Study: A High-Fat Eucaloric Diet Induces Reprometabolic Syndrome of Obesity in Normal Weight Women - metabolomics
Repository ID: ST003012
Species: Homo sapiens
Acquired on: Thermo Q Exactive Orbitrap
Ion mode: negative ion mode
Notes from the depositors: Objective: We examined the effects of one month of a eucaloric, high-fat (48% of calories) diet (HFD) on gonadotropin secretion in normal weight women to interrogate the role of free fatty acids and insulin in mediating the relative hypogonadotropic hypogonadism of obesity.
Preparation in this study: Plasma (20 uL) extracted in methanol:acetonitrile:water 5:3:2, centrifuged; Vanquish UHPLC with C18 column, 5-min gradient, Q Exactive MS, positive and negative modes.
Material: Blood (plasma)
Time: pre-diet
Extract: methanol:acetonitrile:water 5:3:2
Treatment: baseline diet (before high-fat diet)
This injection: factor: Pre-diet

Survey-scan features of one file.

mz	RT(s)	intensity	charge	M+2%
94.979	6	2.9e6	-	-
83.024	6	2.2e6	-	-
116.927	7	8.8e6	-	-
94.979	8	2.5e6	-	-
116.927	13	9.7e6	1	3
94.979	13	4.4e6	-	-
117.927	13	1.1e6	-	-
103.013	13	9.2e5	-	-
109.039	13	5.3e5	-	-
94.979	20	2.5e6	-	-
83.024	22	1.5e6	-	-
94.979	27	3.2e6	-	-
83.024	27	2.0e6	-	-
348.001	28	3.7e7	-	-
173.496	28	1.9e7	1	-
171.498	28	1.2e7	2	-
344.006	28	1.0e7	1	1
342.998	28	2.0e6	-	-
697.011	28	9.6e5	1	33
696.013	28	8.5e5	-	-
695.014	28	7.0e5	-	-
299.008	29	6.2e5	-	-
512.522	29	6.0e5	-	-
512.022	29	5.4e5	-	-
347.003	29	5.6e7	-	-
348.998	29	2.0e7	1	15
258.016	29	2.9e6	1	35
677.041	29	2.3e6	1	47
503.036	29	2.3e6	2	-
302.006	29	2.1e6	-	-
143.081	29	1.5e6	-	-
352.997	29	1.4e6	-	-
114.055	29	1.2e6	-	-
338.017	29	1.2e6	2	-
513.021	29	9.7e5	2	-
668.055	29	7.7e5	2	-
640.094	29	5.9e5	-	-
303.003	29	5.7e5	-	-
505.034	29	5.5e5	-	-
339.014	29	5.2e5	2	-
164.011	29	6.6e8	2	-
172.997	29	9.1e7	-	-
329.031	29	7.3e7	1	1
173.995	29	3.5e7	1	4
166.007	29	1.5e7	2	-
261.073	29	7.2e6	-	-
173.499	29	6.2e6	-	-
174.994	29	4.6e6	2	-
165.009	29	4.2e6	2	-
329.532	29	3.2e6	-	-
659.069	29	3.0e6	1	-
83.024	29	2.8e6	-	-
494.050	29	2.7e6	2	-
333.024	29	1.4e6	-	-
160.024	29	8.5e5	-	-
304.001	29	7.8e5	-	-
115.050	29	7.2e5	-	-
130.031	29	6.1e5	-	-
172.008	29	5.8e5	-	-
164.509	30	2.8e6	-	-
168.005	30	1.2e6	-	-
100.998	30	7.1e5	-	-
100.039	30	5.7e5	-	-
171.000	30	4.9e5	-	-
284.033	30	2.8e6	1	-
123.543	30	2.1e6	-	-
319.008	30	2.0e6	1	47
183.516	30	7.7e5	-	-
289.996	30	6.3e5	-	-
291.084	30	3.1e8	1	2
145.037	30	7.3e7	1	-
123.042	30	2.2e7	1	-
145.539	30	8.3e6	1	-
143.081	30	5.2e6	1	2
158.105	30	3.7e6	1	-
114.055	30	3.3e6	1	-
621.122	30	2.8e6	1	5
187.072	30	2.7e6	-	-
353.011	30	2.1e6	1	-
272.065	30	1.7e6	-	-
202.095	30	1.5e6	-	-
583.174	30	1.3e6	1	-
158.045	30	9.9e5	-	-
86.023	30	9.0e5	-	-
72.771	30	7.8e5	-	-
639.094	30	7.7e5	-	-
101.047	30	7.3e5	-	-
389.051	31	7.0e6	1	4
116.034	31	1.3e6	-	-
88.039	31	6.5e5	-	-
268.055	31	5.0e5	-	-
156.022	31	7.0e7	2	-
313.053	31	2.7e7	1	14
96.959	31	1.6e7	-	-
191.019	31	1.6e7	1	2
157.021	31	9.6e6	2	-
233.078	31	4.8e6	1	-
201.088	31	2.0e6	-	-
112.936	31	1.3e6	-	-
643.091	31	1.2e6	1	25
176.001	31	1.1e6	-	-
605.144	31	1.0e6	1	-
262.076	31	8.8e5	-	-
426.997	31	8.7e5	-	-
173.008	31	7.4e5	-	-
98.954	31	6.3e5	-	-
111.007	31	5.9e5	-	-
185.056	31	5.9e5	-	-
247.094	31	5.8e5	-	-
130.032	31	5.8e5	-	-
215.067	31	8.5e6	1	-
289.068	31	2.5e6	-	-
636.086	31	1.8e6	1	-
245.078	31	5.3e5	-	-
672.063	31	1.0e6	1	35
117.018	31	5.5e5	-	-
133.013	32	6.2e5	-	-
96.968	32	1.3e7	-	-
427.008	32	1.7e6	1	-
78.958	32	1.1e6	-	-
130.956	32	7.7e5	-	-
365.004	32	5.6e5	1	-
411.031	32	5.2e5	-	-
134.942	32	1.1e6	-	-
140.975	32	9.4e5	-	-
144.869	32	8.8e5	-	-
674.033	32	6.4e5	1	-
96.968	33	1.4e7	-	-
89.023	33	6.2e6	-	-
87.971	33	9.1e5	-	-
146.866	33	8.4e5	-	-
377.977	33	7.2e5	1	-
343.995	33	1.6e8	1	2
379.972	33	1.1e7	1	33
342.000	33	9.9e6	1	-
132.945	33	3.8e6	-	-
87.007	33	1.7e6	-	-
359.990	33	1.3e6	1	-
477.950	33	7.0e5	-	-
92.927	33	6.3e5	-	-
80.973	33	7.8e5	-	-
301.983	33	5.4e5	-	-
146.045	34	2.8e6	1	-
288.998	34	8.7e5	-	-
72.992	34	7.7e5	-	-
132.029	34	9.7e6	1	-
128.034	34	3.3e6	1	-
203.067	34	3.1e6	1	-
195.976	34	2.2e6	-	-
142.972	34	1.9e6	-	-
70.945	34	1.8e6	-	-
140.975	34	1.8e6	-	-
193.979	34	1.7e6	-	-
197.807	34	1.7e6	-	-
160.841	34	1.5e6	-	-
162.838	34	1.3e6	-	-
72.942	34	1.2e6	-	-
87.971	34	1.2e6	-	-
103.014	34	1.2e6	-	-
195.810	34	1.2e6	-	-
197.973	34	1.1e6	-	-
199.805	34	8.0e5	-	-
89.968	34	7.7e5	-	-
144.969	34	6.2e5	-	-
248.979	34	5.5e5	-	-
154.927	34	5.2e5	-	-
87.007	34	4.5e6	1	-
183.015	34	3.9e6	1	-
153.868	34	3.3e6	-	-
155.865	34	2.1e6	-	-
92.927	34	1.3e6	-	-
94.924	34	9.1e5	-	-
289.996	34	7.5e5	-	-
174.839	34	6.5e5	-	-
162.842	34	5.2e5	-	-
202.997	35	8.1e5	-	-
172.842	35	6.6e5	-	-
437.931	35	5.8e5	1	56
167.020	35	4.7e7	1	1
243.968	35	2.0e6	-	-
335.050	35	1.6e6	-	-
72.992	35	9.1e5	-	-
168.018	35	6.8e5	-	-
296.038	35	5.8e5	-	-
401.954	35	5.0e5	-	-
89.023	35	7.8e7	1	1
134.893	35	9.7e6	-	-
103.039	35	5.7e6	1	-
83.024	35	4.2e6	1	-
116.927	35	3.9e6	-	-
136.890	35	3.2e6	-	-
90.026	35	2.7e6	1	-
175.072	35	1.9e6	1	-
171.946	35	1.6e6	-	-
98.023	35	1.1e6	1	-
135.894	35	1.1e6	-	-
97.039	35	9.0e5	-	-
68.013	35	9.0e5	-	-
157.061	35	8.3e5	1	-
113.034	35	8.2e5	-	-
109.039	35	7.8e5	1	-
141.016	35	7.8e5	-	-
115.050	35	7.1e5	-	-
224.979	35	5.3e5	-	-
85.003	35	5.0e5	-	-
197.031	36	1.2e7	1	-
115.039	36	4.9e6	1	-
117.054	36	3.9e6	1	-
112.984	36	5.4e5	-	-
171.077	36	5.3e5	-	-
94.979	36	2.4e6	-	-
239.017	36	2.6e6	1	9
124.006	38	4.8e6	1	5
104.034	38	2.3e6	1	-
131.045	38	2.2e6	1	-
145.061	38	3.7e7	1	1
129.054	38	1.8e7	1	1
215.032	38	1.4e7	1	32
325.126	38	1.0e7	1	2
118.050	38	7.1e6	1	-
225.061	38	6.8e6	1	6
88.039	38	6.4e6	1	-
239.077	38	6.2e6	1	1
101.023	38	5.6e6	1	-
71.012	38	4.8e6	1	-
268.104	38	2.3e6	1	-
174.088	38	2.0e6	1	-
74.023	38	2.0e6	1	-
146.064	38	2.0e6	1	2
87.007	38	1.8e6	1	-
177.040	38	1.6e6	1	14
127.050	38	1.5e6	1	9
284.099	38	1.3e6	1	5
277.033	38	1.2e6	1	-
432.059	38	7.2e5	1	-
278.982	38	6.9e5	-	-
311.110	38	6.7e5	1	-
254.088	38	5.6e5	-	-
179.055	39	4.4e7	1	1
119.034	39	6.9e6	1	-
161.045	39	6.4e6	1	1
113.023	39	6.3e6	1	-
359.120	39	4.5e6	1	3
143.034	39	3.9e6	1	1
88.039	39	3.2e6	1	-
298.115	39	2.8e6	1	2
131.034	39	1.6e6	1	-
149.044	39	1.2e6	1	-
131.081	39	7.6e5	-	-
466.053	39	6.6e5	1	-
309.119	39	5.9e5	-	-
354.152	39	5.6e5	1	-
101.023	39	4.5e6	1	-
71.012	39	3.5e6	1	-
310.126	39	2.0e6	1	-
130.061	39	1.7e6	-	-
102.055	39	4.9e5	-	-
367.105	39	4.8e5	1	-
114.055	40	8.4e6	1	-
294.120	40	8.7e5	-	-
220.119	40	6.0e5	1	-
223.082	40	1.8e6	1	-
163.060	40	1.8e6	1	-
209.066	40	6.2e5	-	-
116.070	40	2.5e7	1	-
172.991	40	2.2e7	1	4
212.002	40	1.5e6	-	-
243.062	40	1.4e6	1	-
187.006	40	1.0e6	-	-
296.135	40	8.0e5	1	-
135.030	40	7.4e5	-	-
360.131	40	7.1e5	1	-
146.081	40	6.1e5	1	-
263.104	40	5.0e5	-	-
130.086	41	8.0e6	1	-
180.066	41	7.8e6	1	-
112.050	41	3.4e6	1	-
148.043	41	1.7e6	-	-
75.007	41	9.8e5	-	-
128.070	41	5.4e5	-	-
285.990	42	3.8e6	-	-
94.979	42	3.4e6	-	-
154.061	42	2.6e6	1	-
286.998	42	1.8e6	1	1
97.039	42	6.9e5	-	-
134.893	42	2.0e6	-	-
94.979	45	4.4e6	-	-
116.927	46	6.2e6	-	-
117.927	46	7.5e5	-	-
194.905	46	1.2e6	-	-
154.061	47	1.3e6	-	-
94.979	48	3.2e6	-	-
83.024	49	2.0e6	-	-
116.927	49	7.9e6	-	-
134.893	49	1.9e6	-	-
172.957	49	1.4e6	-	-
117.927	50	8.6e5	-	-
134.893	52	1.7e6	-	-
83.024	52	2.1e6	-	-
116.927	53	8.3e6	1	-
172.957	53	1.5e6	-	-
117.927	53	9.8e5	-	-
83.024	55	2.3e6	-	-
116.927	59	9.4e6	-	-
117.927	59	1.1e6	-	-
94.979	60	3.4e6	-	-
83.024	61	2.4e6	-	-
94.979	65	3.7e6	-	-
94.979	70	4.1e6	-	-
83.024	70	2.9e6	-	-
172.957	70	1.9e6	-	-
164.071	70	1.4e6	1	-
140.985	70	6.1e5	-	-
98.023	70	5.7e5	1	2
94.979	71	2.8e6	-	-
187.006	74	8.8e5	1	5
94.979	79	4.0e6	-	-
116.927	80	8.7e6	1	-
83.024	81	1.8e6	-	-
116.927	82	8.2e6	-	-
94.979	82	4.3e6	-	-
117.927	82	9.5e5	-	-
134.972	84	5.6e5	-	-
162.967	85	8.9e5	1	4
218.950	86	5.2e5	1	-
141.016	88	1.9e7	1	-
112.984	88	4.8e6	1	1
262.976	88	6.2e5	1	-
99.005	89	8.3e5	-	-
194.988	89	6.7e5	-	-
344.980	90	4.8e5	-	-
83.024	91	1.6e6	-	-
358.995	92	1.4e6	1	-
440.998	92	9.6e5	1	-
97.039	92	5.5e5	-	-
127.000	93	1.6e7	1	-
305.023	93	5.4e6	1	-
291.008	93	3.7e6	1	-
373.011	93	2.9e6	1	-
455.014	93	1.6e6	-	-
276.992	93	1.4e6	1	2
537.017	93	1.0e6	1	5
551.033	93	8.6e5	1	5
523.001	93	6.3e5	-	-
619.020	93	5.3e5	1	5
387.027	93	3.2e6	1	2
469.029	93	1.6e6	1	3
141.016	95	4.8e7	1	1
223.020	95	5.1e6	-	-
83.024	95	2.7e6	-	-
209.004	95	2.3e6	-	-
181.009	95	6.1e5	-	-
567.007	95	5.5e5	1	8
127.000	97	1.7e7	-	-
485.004	97	7.3e5	-	-
470.988	97	7.2e5	1	-
552.991	97	6.0e5	-	-
320.997	98	1.5e6	1	7
403.000	98	1.2e6	1	8
306.982	98	1.2e6	1	6
388.985	98	1.1e6	1	7
374.969	98	5.8e5	1	-
238.994	99	6.8e5	1	8
292.966	99	5.3e5	1	13
156.990	100	5.1e6	1	8
142.974	101	3.3e6	1	8
128.958	101	2.6e6	1	8
83.024	102	3.0e6	-	-
239.093	102	8.3e5	1	-
83.024	103	3.4e6	-	-
246.075	103	7.0e5	-	-
224.062	104	7.8e6	2	-
103.014	104	9.9e5	-	-
145.097	104	6.5e5	-	-
115.050	104	6.2e5	-	-
225.060	104	6.2e5	-	-
113.034	104	5.4e5	1	-
238.077	104	2.6e6	2	-
239.085	104	1.2e6	-	-
221.082	104	5.9e5	-	-
225.069	104	5.0e5	-	-
116.927	105	7.7e6	-	-
203.082	105	6.0e6	1	-
173.118	105	5.3e5	-	-
193.099	105	4.9e5	-	-
254.623	105	1.3e6	2	-
263.628	105	1.1e6	2	-
213.022	105	6.5e5	-	-
229.054	106	2.9e6	1	-
173.104	106	1.1e6	1	-
129.091	106	8.7e5	1	-
255.631	106	2.2e6	2	-
187.133	106	7.4e5	1	-
185.118	106	5.9e5	1	-
242.176	107	1.7e6	1	-
367.159	107	6.3e6	1	3
94.979	107	4.5e6	-	-
155.001	107	1.9e6	-	-
172.957	107	1.8e6	-	-
162.967	107	1.4e6	-	-
